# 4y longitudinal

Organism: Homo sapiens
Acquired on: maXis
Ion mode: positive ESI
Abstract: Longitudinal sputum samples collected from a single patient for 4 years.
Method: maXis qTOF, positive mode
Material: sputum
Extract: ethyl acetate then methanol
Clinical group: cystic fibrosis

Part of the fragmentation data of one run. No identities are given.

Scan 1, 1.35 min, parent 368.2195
peak_mz   abundance
61.0611   421
89.0041   430
110.0718  372
120.0861  264
125.0064  174
129.0993  413
130.0664  347
150.1336  364
155.9969  421
169.0961  372
176.1484  413
188.9126  364
194.9828  306
234.1071  421
235.0727  248
253.8804  364
265.2131  488
268.0809  314
274.0240  347
277.1010  273
286.2806  322
295.1893  380
302.1185  339
306.8941  430
321.2041  1000
323.1525  413
323.2311  388
333.8658  388
339.2136  711
340.2155  413
341.2325  231
343.2009  281
350.1592  331
351.1462  240
357.2173  339
358.2557  355

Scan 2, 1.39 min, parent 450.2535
peak_mz   abundance
129.0973  584
138.0653  440
148.0257  448
173.1414  392
179.0958  520
181.9604  288
185.0155  488
191.1194  368
196.0060  272
208.2080  296
216.0959  256
217.0794  296
227.1270  352
233.0824  280
271.1668  400
272.1634  480
284.2078  240
285.2650  352
288.1954  352
294.1682  320
299.3039  408
306.1278  240
313.1976  288
314.1733  336
323.2263  1000
330.2031  416
333.0157  360
336.6661  352
339.2072  304
341.1844  352
341.2254  400
342.2249  240
353.1763  392
360.2383  280
414.2325  288
436.2222  216

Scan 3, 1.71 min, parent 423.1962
peak_mz   abundance
112.0608  458
120.0817  542
136.0676  585
143.0141  394
144.0626  468
149.0706  670
152.0797  436
162.0510  404
168.9952  532
188.0389  564
188.0743  458
212.0831  500
214.1504  606
214.9661  564
221.1216  447
228.9021  542
233.0189  585
239.1490  426
245.0037  436
255.1020  521
256.0304  521
267.1276  426
281.1150  511
295.1931  415
298.1937  500
310.9492  553
313.1994  542
321.2089  575
331.2087  1000
332.8781  585
334.1603  521
337.1811  489
339.1928  394
339.2258  436
353.1861  840
357.2137  415

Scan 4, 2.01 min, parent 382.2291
peak_mz   abundance
113.9742  382
120.0769  588
123.1124  490
136.0746  471
164.0471  412
166.0836  539
169.0650  510
187.1045  441
193.1209  363
201.1179  402
208.0847  539
208.1192  598
210.0748  412
212.0570  382
224.9920  569
227.0522  431
235.0696  382
240.0972  480
259.8155  363
264.1291  441
266.0497  431
268.1622  520
295.1910  422
298.0460  431
310.9035  549
311.1771  471
313.1964  1000
315.8680  647
321.2068  579
321.7952  579
327.0613  510
329.1942  431
331.2108  804
341.2581  441
359.2484  461
360.2574  539

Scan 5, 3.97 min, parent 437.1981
peak_mz   abundance
104.0515  383
110.0711  669
120.0622  331
125.0221  325
131.0005  422
136.0724  396
138.9457  338
152.0798  377
166.1018  338
169.0756  351
199.0785  338
200.9772  305
207.1136  312
217.0916  305
225.1445  299
231.0560  331
236.0987  312
240.1253  364
254.1724  318
254.8578  357
256.7154  299
273.0145  312
277.0915  331
292.2208  468
303.1523  299
308.1955  364
309.0551  370
310.8934  403
335.2341  370
340.0803  305
343.1126  338
349.1890  468
356.1136  325
379.0320  312
381.0909  331
437.1977  1000

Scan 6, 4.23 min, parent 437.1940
peak_mz   abundance
110.0722  181
111.9682  195
120.0773  213
152.0870  206
160.9188  177
176.9756  177
197.9041  181
206.1241  144
207.9127  152
210.1095  177
214.1999  209
229.0947  238
251.7206  217
253.0888  191
257.9178  231
260.9452  188
268.1232  209
277.1772  199
282.0127  220
287.1158  213
308.0938  184
310.2095  181
314.2194  195
318.2763  141
329.1689  141
342.1589  152
347.1844  152
357.1986  170
358.2030  184
364.9538  206
368.2058  199
369.1185  170
383.1627  137
391.2640  170
396.0903  162
437.1894  1000

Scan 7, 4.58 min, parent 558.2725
peak_mz   abundance
68.0568   131
102.0687  211
134.0844  159
188.1016  138
191.9371  153
226.9474  187
251.0615  150
271.1016  128
289.0399  168
319.9604  220
339.2367  135
343.9050  156
375.0613  171
377.8398  131
380.4229  153
385.9358  141
403.1676  125
405.2229  150
410.0618  138
413.7917  131
436.0938  183
437.0288  122
437.1926  1000
437.9773  138
438.1972  486
439.1977  144
444.9016  199
448.9380  122
467.1043  131
483.1619  138
498.4957  128
513.1720  150
516.3036  147
531.0729  159
533.2890  125
550.3253  171

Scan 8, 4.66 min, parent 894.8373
peak_mz   abundance
140.9217  316
217.1164  346
218.1211  316
221.0772  406
236.2206  323
269.8944  278
274.0831  301
286.1257  391
296.0988  421
298.1696  323
300.1235  323
304.1425  436
328.2133  316
356.0717  331
439.2226  406
458.2229  338
459.2240  316
459.2581  368
486.2314  692
488.2464  338
495.2547  286
514.2913  1000
627.3554  286
628.8408  286
630.5776  353
667.3276  556
681.2668  308
683.3293  293
693.3638  308
754.7405  391
767.4648  301
769.3669  323
795.4579  421
798.8665  376
812.6758  361
892.9753  316

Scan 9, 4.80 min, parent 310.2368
peak_mz   abundance
52.0136   190
81.9598   175
86.8892   219
104.0696  175
112.9912  193
117.9965  152
122.0973  186
127.0381  238
133.0960  182
135.0164  138
135.0495  208
153.0549  175
156.8825  145
161.0936  1000
161.8840  63
162.8571  141
166.1247  186
172.0468  134
183.0622  342
184.0835  171
192.9413  212
199.8872  175
201.0784  334
212.0484  186
217.0972  97
218.0036  52
219.0929  178
220.9738  112
225.9866  186
234.9446  71
237.0974  275
255.1147  245
264.2132  164
292.2102  186

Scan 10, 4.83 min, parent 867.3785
peak_mz   abundance
158.9642  185
192.9385  155
226.9383  211
342.1698  211
354.3811  142
358.1088  207
373.1838  228
416.2429  198
429.2467  203
437.1816  259
442.7979  228
453.1625  1000
453.3567  125
454.1737  379
456.1475  177
456.8444  168
463.8771  172
466.9407  181
494.2548  198
521.8771  155
526.2435  237
547.3942  168
585.2878  155
603.5490  198
604.5432  181
606.5921  125
606.8027  271
607.5526  155
612.0367  172
626.5286  207
657.2901  142
661.3962  203
686.8745  237
697.8015  134
793.7253  159
817.8093  134

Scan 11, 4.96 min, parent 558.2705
peak_mz   abundance
120.0790  117
124.8732  67
135.0004  69
136.0701  77
158.0907  69
168.0710  90
169.0135  73
198.2375  67
209.9310  74
237.1420  74
239.1431  80
244.2543  67
249.1117  74
272.1786  87
272.9454  77
288.1787  86
303.1291  69
308.1815  73
327.1877  79
352.7735  76
375.8557  107
376.8203  101
392.1935  96
398.2233  70
414.0390  83
429.2268  80
433.0800  73
437.0834  69
437.1909  1000
438.1982  166
457.2917  69
457.9724  73
467.7154  74
478.2741  79
483.8782  76
552.1191  70

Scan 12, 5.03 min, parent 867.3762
peak_mz   abundance
107.9703  152
136.0745  211
144.0648  185
169.1321  256
187.0554  196
201.1600  182
247.0937  159
285.2784  163
304.0781  156
341.0154  182
365.2157  182
378.2378  196
380.3101  174
383.7505  211
418.4001  182
441.4970  274
451.9347  237
452.7088  222
453.1630  1000
454.1680  485
454.2293  200
455.1703  830
456.1816  204
472.7606  322
490.1069  159
510.2921  174
567.1884  200
576.2716  204
576.7682  182
577.4897  170
604.4873  159
604.5463  174
606.5477  167
729.8309  270
755.2046  174
825.0768  163

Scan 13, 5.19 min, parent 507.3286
peak_mz   abundance
71.0200   315
107.0877  275
185.0155  269
191.9672  369
198.9883  329
216.2539  322
246.0881  275
259.0209  342
260.9258  335
261.0221  349
264.2615  403
287.1190  369
288.9180  356
289.0127  269
293.8545  503
296.0748  315
308.1705  315
314.8506  289
317.0000  295
321.1959  275
323.2202  269
332.1053  510
350.8814  490
356.0116  362
371.1885  315
389.9706  383
408.8018  369
413.9492  275
415.2573  275
425.2424  376
430.3517  269
469.9928  295
494.9846  349
502.3306  309
503.0173  289
507.3326  1000

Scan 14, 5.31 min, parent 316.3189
peak_mz   abundance
74.9044   114
101.0605  143
114.0910  150
120.0794  143
120.1361  176
123.0682  121
125.8862  202
127.0425  150
144.0625  244
156.0713  143
176.9728  156
188.9781  130
205.1800  176
210.1353  127
211.0618  117
216.2393  127
219.0725  143
230.8832  134
236.0585  143
239.1427  117
240.1341  121
241.0893  143
245.3025  124
254.2480  107
255.0859  163
266.1109  173
268.8987  124
292.1658  173
295.6745  166
306.1522  130
313.8174  137
313.9055  121
314.1417  107
314.2157  140
314.3109  124
316.3163  1000

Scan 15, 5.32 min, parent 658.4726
peak_mz   abundance
71.0100   50
121.9018  47
121.9633  49
148.8303  63
155.0817  51
158.1956  49
180.0608  47
182.1162  47
196.9708  53
207.0733  53
226.2468  51
227.2172  48
239.0937  48
244.2590  1000
245.2627  170
246.2543  46
251.9952  46
259.1523  48
267.1634  47
290.2112  47
301.1030  59
339.0866  45
346.7177  46
348.2860  48
408.1550  61
415.9510  45
416.0200  47
437.1891  126
439.1946  109
441.1173  53
442.2752  54
476.2662  47
493.2563  48
553.5074  51
556.2717  46
654.1583  51

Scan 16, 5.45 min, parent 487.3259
peak_mz   abundance
65.0590   165
77.0277   132
152.0576  195
176.9915  157
212.0224  157
213.8741  143
226.0017  173
230.9530  149
245.1097  130
247.0128  111
252.1658  138
255.1563  138
277.1542  187
281.3252  122
285.1478  119
291.3271  111
299.1185  135
303.1151  154
305.0712  157
313.1980  127
316.2359  141
325.8648  149
328.8841  143
338.1644  132
341.3062  122
352.2542  141
371.2158  187
381.1295  132
390.0142  138
404.7828  119
418.2055  116
419.2841  149
443.2505  157
444.0590  200
465.5540  114
487.3192  1000

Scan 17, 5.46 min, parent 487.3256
peak_mz   abundance
110.0657  156
130.0643  177
133.0869  153
149.1023  215
165.0806  163
165.1292  149
173.0842  181
174.9838  198
182.8256  153
184.1349  233
185.0672  149
213.9295  149
220.1735  201
223.1583  229
225.9898  208
236.9521  174
248.2116  188
273.1229  205
273.8925  167
295.1964  181
301.9494  208
316.9899  191
319.1892  170
349.0737  181
353.1471  174
353.2032  153
356.2073  174
359.2318  181
365.2620  177
401.2016  163
429.1690  194
445.2377  292
471.4737  170
474.9089  156
484.2297  222
487.3221  1000

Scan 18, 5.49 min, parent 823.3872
peak_mz   abundance
260.1329  45
267.2478  47
301.2065  50
311.9846  47
340.7843  41
341.1626  45
343.8865  43
360.0083  47
364.9461  41
405.2308  41
409.1753  133
434.2515  45
437.1893  1000
438.1928  456
439.1887  113
453.1742  48
460.9262  42
471.5120  55
691.9924  41

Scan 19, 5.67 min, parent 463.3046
peak_mz   abundance
51.0558   98
63.0473   93
98.9781   106
102.0546  111
136.9319  87
142.0642  93
142.8523  100
161.9471  113
166.9998  102
167.0667  107
198.0327  100
208.1304  94
228.9802  93
238.9305  89
268.1979  104
272.0421  111
279.2238  128
282.2798  109
289.0837  117
290.7872  107
290.9941  98
293.2956  87
298.9840  102
310.9174  96
324.1613  113
337.1516  87
369.0954  113
413.9735  89
417.2356  87
419.2591  104
422.8710  98
428.8387  89
440.2735  102
456.1432  89
461.2591  87
463.2999  1000

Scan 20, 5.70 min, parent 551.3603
peak_mz   abundance
95.0121   131
136.0698  134
157.8104  116
184.0725  116
209.1159  139
234.9170  149
264.1386  116
272.9186  123
273.1388  121
286.0953  123
291.1739  131
303.9186  105
316.1117  144
327.2266  113
362.1132  113
373.9102  141
377.2791  159
378.2455  157
400.4881  159
417.0303  118
425.4188  105
438.1851  111
458.1162  180
465.5706  144
471.2871  149
489.3103  123
507.2191  141
509.0868  111
509.2638  111
519.7119  144
529.1125  123
532.2740  118
534.1019  113
548.2785  111
549.3455  113
551.3550  1000

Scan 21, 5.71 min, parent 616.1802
peak_mz   abundance
102.0566  249
108.0881  227
135.0648  201
136.0049  201
138.0513  275
146.9846  223
153.1729  319
165.0471  218
173.1362  231
199.0865  240
244.1637  205
248.0451  310
300.1440  218
313.1729  223
322.0983  227
323.1593  197
336.1335  210
356.1053  245
366.1590  240
390.7368  183
397.1397  236
420.1799  205
428.1141  240
433.0688  262
437.1895  358
441.0333  223
467.1942  249
467.3920  205
475.1855  223
485.2579  245
519.0229  205
545.2880  253
557.1627  223
559.1645  245
599.2469  210
616.1868  1000

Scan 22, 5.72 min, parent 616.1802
peak_mz   abundance
109.1015  246
114.0935  274
130.9956  316
166.0809  219
221.1391  274
248.1014  251
260.9706  326
268.1880  256
270.9245  312
277.1339  200
288.1747  209
302.0732  209
319.2134  223
323.2236  251
332.8487  214
338.3111  205
339.2180  205
339.2986  214
386.1972  223
396.8860  214
437.1818  335
437.3985  200
438.1975  256
447.2998  233
455.1326  219
456.1557  246
502.6648  246
509.8792  200
510.2381  237
520.2605  265
529.4327  246
530.2797  242
545.1068  219
557.1819  260
613.3409  233
616.1812  1000

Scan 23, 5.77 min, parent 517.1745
peak_mz   abundance
80.9655   265
104.1091  430
122.0051  191
135.0812  191
137.8553  217
141.8867  226
147.1151  209
184.0756  583
184.9779  278
185.0049  196
207.0047  291
216.0466  230
225.0101  239
233.0281  443
247.9984  200
248.8951  257
260.0401  191
265.0805  257
266.1567  213
292.0472  213
313.2755  226
319.0896  204
330.2562  270
335.2412  209
358.1317  230
362.0077  222
399.9197  204
409.9654  239
453.1751  209
454.2554  209
458.2361  244
459.2445  409
473.2761  200
500.1938  204
504.0802  217
517.1714  1000

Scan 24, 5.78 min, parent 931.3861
peak_mz   abundance
119.0857  150
229.9295  173
233.1101  150
292.2376  160
302.1947  147
357.0260  173
387.7394  153
428.1024  133
428.7940  147
437.1846  293
440.2032  183
447.8307  120
459.7787  133
471.1281  127
474.2711  213
516.1536  183
516.9098  223
517.1672  1000
518.0952  127
518.1401  160
518.1870  417
520.2660  143
521.1010  257
521.1611  173
521.2963  170
523.6694  217
572.1452  133
642.3547  133
681.8179  160
757.2076  163
836.3480  123
842.3176  123
844.5529  150
868.3643  133
890.1613  153
928.2347  153

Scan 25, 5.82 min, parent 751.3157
peak_mz   abundance
337.1013  134
338.2981  78
375.2502  46
437.1909  1000
438.1911  321
439.1917  68

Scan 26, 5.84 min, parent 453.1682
peak_mz   abundance
77.0015   312
121.1016  312
127.1121  347
138.9385  271
151.1417  359
166.0392  382
180.0688  418
189.0357  276
198.1477  318
198.9800  288
234.0493  365
237.1785  276
241.0382  429
243.0463  335
248.9075  341
254.8384  347
257.2316  312
258.2566  341
264.9444  294
267.0983  276
280.2561  318
280.3086  329
281.2217  318
300.9926  306
311.2554  288
313.2716  1000
332.1201  288
341.2310  300
359.2459  323
360.2462  323
367.0096  418
377.1482  300
381.1565  359
407.1992  300
426.1989  382
451.2124  529

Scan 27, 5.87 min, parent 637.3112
peak_mz   abundance
135.0211  378
157.1094  452
171.8383  370
184.0701  333
222.1492  370
233.0737  333
243.0930  333
293.0576  415
305.9647  407
335.9262  348
339.2187  363
340.2892  400
350.9900  415
369.2258  422
370.8864  333
373.0729  363
393.0752  496
403.3197  363
404.2029  355
424.8248  370
437.1081  363
438.1937  385
439.2231  437
450.3808  355
476.9134  400
487.1489  393
525.1783  719
573.1923  474
581.2429  1000
582.1218  348
582.2336  593
582.2667  489
583.2741  378
597.1998  452
635.4398  474
637.3115  726

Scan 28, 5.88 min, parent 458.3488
peak_mz   abundance
116.0733  238
119.0847  199
132.9676  180
136.9344  188
156.0094  199
174.9101  234
194.0841  188
219.8165  207
230.1344  368
231.1314  207
235.0668  195
241.9810  249
246.9878  215
247.1973  199
265.0999  188
267.1375  188
272.9979  257
274.1559  195
284.1311  207
284.9229  192
284.9632  218
286.1987  1000
287.1917  257
295.1895  199
316.0132  230
323.0097  226
324.1579  257
343.2586  222
343.3007  207
348.1786  203
349.0624  203
359.0281  184
377.2141  203
399.3312  188
417.2365  180
439.7693  192

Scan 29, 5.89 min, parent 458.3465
peak_mz   abundance
121.1016  322
133.0662  260
148.9734  250
166.0990  245
176.9915  240
185.1563  352
196.9205  342
197.1243  281
200.9910  275
203.1482  271
211.2122  332
228.9774  235
230.1362  459
233.0462  286
235.0605  296
244.9228  260
247.2065  311
254.1848  316
255.9859  235
257.0753  265
266.9488  240
273.0302  271
286.1941  791
287.1967  403
314.2798  265
315.2674  245
316.2747  265
335.1682  316
339.2184  510
342.2576  1000
343.2473  271
355.1230  286
372.7692  275
406.1403  271
419.2757  398
455.1967  240

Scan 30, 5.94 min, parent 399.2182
peak_mz   abundance
48.9484   278
93.0723   389
95.0841   296
110.0697  235
119.0850  1000
121.0625  265
129.1090  235
133.0664  241
142.0718  284
144.0605  315
147.1201  241
178.0571  253
199.1460  235
200.9971  253
210.9699  296
215.0307  383
217.0449  271
237.1545  235
268.0945  259
280.3125  253
282.8188  420
285.1315  346
295.1933  253
296.1167  241
311.3056  352
312.2946  346
315.1869  302
321.2111  228
325.1441  247
327.1808  241
328.2177  228
329.1805  290
339.2189  265
343.2017  401
343.6808  302
361.2027  259
